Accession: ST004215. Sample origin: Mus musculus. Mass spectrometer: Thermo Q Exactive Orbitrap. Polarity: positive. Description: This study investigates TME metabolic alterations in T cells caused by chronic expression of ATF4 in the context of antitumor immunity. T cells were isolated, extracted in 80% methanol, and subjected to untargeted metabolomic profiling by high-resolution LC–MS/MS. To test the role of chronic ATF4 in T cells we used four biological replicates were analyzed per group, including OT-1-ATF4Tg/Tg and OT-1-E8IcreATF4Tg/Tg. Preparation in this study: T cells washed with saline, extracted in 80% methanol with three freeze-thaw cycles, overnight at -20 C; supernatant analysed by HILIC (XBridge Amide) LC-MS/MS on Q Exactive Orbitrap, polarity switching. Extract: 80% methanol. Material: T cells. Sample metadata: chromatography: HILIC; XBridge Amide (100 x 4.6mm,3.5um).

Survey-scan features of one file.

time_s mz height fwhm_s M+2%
1533 768.5344 1.7e5 4 -
1533 407.3004 1.0e5 2 -
1533 449.3477 7.8e4 5 -
1533 81.0528 2.8e4 7 -
1534 83.0576 2.9e5 8 -
1534 132.0965 6.1e4 18 -
1534 132.1199 2.2e4 6 -
1534 105.0422 5.1e5 16 -
1534 84.0573 3.1e5 25 -
1534 124.0824 3.6e4 14 -
1534 155.1288 2.3e4 14 -
1534 247.1549 2.1e4 7 -
1536 83.0408 2.6e4 11 -
1537 81.0523 3.2e4 7 -
1537 154.1084 2.5e4 25 -
1537 158.0923 2.1e4 30 -
1538 139.0975 2.6e4 17 -
1538 200.1754 2.1e4 23 -
1538 132.1202 1.9e4 21 -
1538 172.1077 1.9e4 15 -
1539 84.0573 3.2e5 12 -
1539 118.0904 1.9e4 5 -
1540 208.1441 1.9e4 39 -
1540 193.0969 1.8e4 43 -
1541 296.1496 2.6e4 19 -
1542 449.3475 5.8e4 5 -
1542 434.3116 5.4e4 2 -
1542 124.0831 5.1e4 7 -
1542 414.2142 4.8e4 5 -
1543 376.2582 2.1e5 2 -
1543 421.3163 1.6e5 2 -
1543 407.3008 8.1e4 3 -
1543 233.2007 2.0e4 7 -
1543 132.0966 7.4e4 11 -
1544 82.0525 3.7e5 11 -
1544 154.1084 2.8e4 13 -
1545 300.2008 1.9e4 35 -
1546 120.0903 1.8e4 8 -
1546 132.1119 2.0e4 8 -
1547 108.0681 3.9e5 44 -
1547 147.1682 1.8e4 3 -
1549 273.1534 2.0e4 26 -
1549 176.1027 1.9e4 40 -
1549 179.0924 1.9e4 9 -
1549 83.0516 1.0e5 5 -
1550 84.0573 3.3e5 5 -
1550 88.0756 5.3e5 4 -
1550 124.0923 3.3e4 5 -
1553 124.0829 3.7e4 2 -
1555 132.1123 2.2e4 8 -
1559 393.2849 4.6e5 2 -
1559 81.0473 8.8e4 8 -
